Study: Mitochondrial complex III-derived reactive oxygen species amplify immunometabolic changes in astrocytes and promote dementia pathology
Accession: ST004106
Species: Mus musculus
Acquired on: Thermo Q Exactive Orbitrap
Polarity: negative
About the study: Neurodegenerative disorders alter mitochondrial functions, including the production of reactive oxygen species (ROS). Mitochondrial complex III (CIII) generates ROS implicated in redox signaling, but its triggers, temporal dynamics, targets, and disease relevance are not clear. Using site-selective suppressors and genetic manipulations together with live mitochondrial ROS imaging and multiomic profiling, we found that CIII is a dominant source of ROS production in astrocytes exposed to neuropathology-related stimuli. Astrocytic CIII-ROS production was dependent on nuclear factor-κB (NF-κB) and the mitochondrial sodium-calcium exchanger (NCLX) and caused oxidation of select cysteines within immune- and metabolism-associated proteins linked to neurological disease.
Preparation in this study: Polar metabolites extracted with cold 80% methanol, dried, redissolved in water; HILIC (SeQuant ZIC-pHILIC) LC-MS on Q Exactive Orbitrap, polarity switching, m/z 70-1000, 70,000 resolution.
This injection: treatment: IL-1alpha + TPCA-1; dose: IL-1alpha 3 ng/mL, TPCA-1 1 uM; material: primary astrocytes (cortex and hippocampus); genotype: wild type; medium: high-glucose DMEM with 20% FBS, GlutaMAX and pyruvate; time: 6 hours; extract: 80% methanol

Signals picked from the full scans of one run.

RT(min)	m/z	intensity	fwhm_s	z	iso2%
2.35	436.283	1.4e5	24	-	-
2.35	179.071	4.0e4	11	-	-
2.35	232.994	3.3e4	10	-	-
2.37	169.123	6.9e4	14	-	-
2.37	253.144	5.7e4	14	-	-
2.37	215.129	2.8e4	14	-	-
2.39	213.149	2.0e5	16	1	-
2.39	293.645	6.3e4	19	2	-
2.39	285.207	5.2e4	15	-	-
2.39	166.066	2.7e4	168	-	-
2.41	526.315	8.6e4	23	1	-
2.41	452.278	7.6e4	27	1	-
2.43	249.032	6.7e4	10	-	-
2.43	199.007	4.9e4	11	-	-
2.43	437.286	3.9e4	26	-	-
2.46	112.015	1.1e5	257	-	-
2.46	483.169	7.6e4	16	1	-
2.46	144.045	5.7e4	13	-	-
2.46	112.922	3.0e4	42	-	-
2.48	187.134	6.6e4	18	-	-
2.48	169.087	4.8e4	19	-	-
2.48	182.009	2.9e4	17	-	-
2.50	270.025	1.1e5	10	-	-
2.50	270.117	7.5e4	15	1	-
2.50	254.030	7.3e4	11	-	-
2.52	229.181	2.8e4	20	-	-
2.54	199.134	6.5e4	18	-	-
2.54	248.080	2.7e4	13	-	-
2.56	314.017	2.4e5	17	1	36
2.56	351.217	7.8e4	14	-	-
2.56	287.222	2.9e4	27	-	-
2.58	329.190	9.7e4	14	-	-
2.58	341.036	9.0e4	19	-	-
2.58	432.311	2.8e4	21	-	-
2.60	192.029	8.5e4	17	-	-
2.60	201.113	6.9e4	13	-	-
2.60	201.047	6.8e4	17	-	-
2.60	155.108	4.5e4	18	-	-
2.60	150.002	3.6e4	41	-	-
2.60	177.092	3.2e4	13	-	-
2.60	121.041	3.1e4	13	-	-
2.60	335.999	2.7e4	15	-	-
2.65	277.017	5.4e4	10	-	-
2.65	280.622	4.1e4	19	-	-
2.65	280.047	3.8e4	17	-	-
2.67	522.283	4.8e4	26	-	-
2.67	524.299	4.3e4	26	-	-
2.67	599.320	4.1e4	27	-	-
2.67	271.985	4.1e4	9	-	-
2.67	183.004	3.4e4	14	-	-
2.67	279.629	3.4e4	19	-	-
2.69	215.165	1.1e5	16	1	-
2.69	619.288	3.4e4	25	-	-
2.71	173.118	5.9e4	14	-	-
2.73	211.097	1.5e5	12	1	-
2.73	141.092	5.9e4	26	-	-
2.80	221.118	4.6e4	13	-	-
2.82	351.033	1.5e5	12	1	-
2.82	226.018	1.1e5	11	-	-
2.87	281.059	1.5e5	12	2	-
2.87	168.103	5.9e4	8	-	-
2.87	242.013	2.8e4	13	-	-
2.89	185.118	7.4e4	43	-	-
2.89	329.169	3.8e4	11	-	-
2.91	201.149	7.5e4	8	-	-
2.91	203.002	6.0e4	11	-	-
2.91	301.157	5.0e4	13	-	-
2.91	255.631	3.5e4	7	-	-
2.91	241.073	3.2e4	16	-	-
2.91	121.041	2.8e4	17	-	-
2.93	175.097	3.7e5	7	-	-
2.93	159.102	1.9e5	5	-	-
2.93	171.102	1.6e5	40	-	-
2.93	188.039	9.6e4	5	-	-
2.93	245.139	5.0e4	5	-	-
2.93	347.243	4.7e4	5	-	-
2.93	182.988	4.6e4	186	-	-
2.93	213.113	3.9e4	8	-	-
2.93	335.223	3.3e4	8	-	-
2.95	448.306	4.2e5	13	1	4
2.95	145.087	9.0e4	7	-	-
2.95	185.028	5.3e4	11	-	-
2.95	127.076	3.4e4	207	-	-
2.98	272.124	5.0e4	9	-	-
2.98	228.160	3.0e4	8	-	-
3.00	119.947	2.6e5	60	-	-
3.00	209.949	2.2e5	7	1	14
3.00	101.981	5.2e4	30	-	-
3.02	121.944	9.0e4	62	-	-
3.06	514.284	4.5e4	27	1	-
3.06	169.834	3.2e4	91	-	-
3.09	112.981	1.1e5	5	-	-
3.09	194.046	3.0e4	31	-	-
3.09	112.954	2.8e4	5	-	-
3.11	211.010	5.4e4	17	-	-
3.15	172.991	4.0e5	15	1	28
3.15	182.046	3.2e5	24	-	-
3.15	226.978	1.2e5	15	-	-
3.15	194.988	1.1e5	18	-	-
3.15	239.997	6.4e4	18	-	-
3.15	159.015	5.2e4	200	-	-
3.15	74.962	2.9e4	120	-	-
3.17	170.944	7.1e4	17	-	-
3.17	248.960	4.0e4	11	-	-
3.17	152.978	3.6e4	15	-	-
3.21	117.019	3.9e5	5	-	-
3.21	197.963	1.3e5	17	-	-
3.21	112.954	3.6e4	14	-	-
3.21	183.049	2.9e4	26	-	-
3.28	165.979	7.0e4	15	-	-
3.28	194.906	3.6e4	74	-	-
3.30	163.040	3.1e5	31	-	-
3.38	121.041	1.0e5	22	-	-
3.38	118.904	1.0e5	18	-	-
3.41	116.907	9.6e4	18	-	-
3.41	160.897	3.7e4	18	-	-
3.41	120.901	3.5e4	18	-	-
3.41	137.987	3.2e4	71	-	-
3.41	164.043	3.1e4	31	-	-
3.45	94.925	6.2e4	78	-	-
3.47	162.894	3.8e4	18	-	-
3.49	277.059	1.7e5	17	1	34
3.51	304.078	5.0e4	13	-	-
3.56	115.076	3.2e5	55	-	-
3.56	183.102	1.2e5	37	-	-
3.56	159.030	1.1e5	30	-	-
3.60	241.083	1.7e5	25	-	-
3.60	156.912	1.6e5	7	-	-
3.60	158.910	9.2e4	7	-	-
3.60	301.104	8.4e4	27	1	-
3.69	158.905	5.1e4	16	-	-
3.71	236.861	1.3e5	10	-	-
3.71	238.858	8.4e4	10	-	-
3.71	224.881	7.5e4	9	-	-
3.71	165.078	5.6e4	22	-	-
3.73	183.926	2.7e5	17	-	-
3.73	256.958	1.3e5	10	-	-
3.73	156.907	8.8e4	14	-	-
3.73	258.955	7.9e4	12	-	-
3.73	98.952	5.5e4	13	-	-
3.73	445.064	2.9e4	10	-	-
3.75	185.923	8.5e4	17	-	-
3.77	149.061	1.0e5	35	-	-
3.77	98.946	5.2e4	8	-	-
3.86	188.986	1.1e5	17	-	-
3.86	105.019	6.7e4	8	-	-
3.93	195.089	3.1e4	131	-	-
3.97	92.928	8.1e4	113	-	-
4.00	222.937	4.7e4	112	-	-
4.00	156.965	3.7e4	104	-	-
4.02	159.066	1.1e5	23	-	-
4.02	236.093	5.6e4	30	-	-
4.04	204.970	6.5e4	209	-	-
4.04	281.124	3.4e4	45	-	-
4.13	206.082	1.8e5	29	-	-
4.13	202.108	1.2e5	32	1	-
4.19	150.056	1.4e5	20	-	-
4.19	204.043	1.4e5	17	-	-
4.19	206.040	4.8e4	17	-	-
4.22	147.012	1.2e5	21	1	-
4.24	281.059	2.8e4	31	-	-
4.26	131.071	1.2e5	30	-	-
4.28	165.055	1.2e5	25	1	-
4.28	105.019	7.0e4	26	-	-
4.39	169.087	8.6e4	29	-	-
4.39	173.118	5.2e4	43	-	-
4.41	372.156	8.4e4	74	-	-
4.41	448.082	2.9e4	18	-	-
4.43	729.087	1.4e5	15	1	15
4.43	438.026	1.0e5	22	-	-
4.43	217.108	1.0e5	26	-	-
4.43	353.071	8.8e4	19	1	-
4.43	353.067	7.6e4	22	-	-
4.43	105.019	6.9e4	15	-	-
4.43	449.075	4.9e4	17	-	-
4.43	353.078	3.1e4	19	-	-
4.43	751.068	3.0e4	13	-	-
4.43	168.836	2.9e4	87	-	-
4.43	414.235	2.9e4	27	-	-
4.45	371.059	3.9e5	22	1	5
4.45	375.030	3.1e5	22	1	-
4.45	411.007	2.7e5	22	1	36
4.45	435.052	1.9e5	22	1	-
4.45	457.034	1.4e5	23	1	-
4.45	429.017	3.3e4	23	-	-
4.47	447.078	1.4e5	17	-	-
4.47	765.158	6.9e4	13	1	-
4.47	432.989	6.6e4	25	1	42
4.47	473.007	5.7e4	19	-	-
4.47	88.264	5.4e4	19	-	-
4.47	391.005	5.3e4	22	1	-
4.47	167.836	3.4e4	78	-	-
4.47	426.981	2.9e4	22	-	-
4.50	172.098	4.1e5	22	1	-
4.50	170.833	4.6e4	93	-	-
4.50	474.097	3.8e4	18	-	-
4.52	517.042	4.5e4	25	1	-
4.52	352.040	3.1e4	17	-	-
4.54	495.060	5.0e4	22	1	-
4.60	290.063	1.0e5	17	-	-
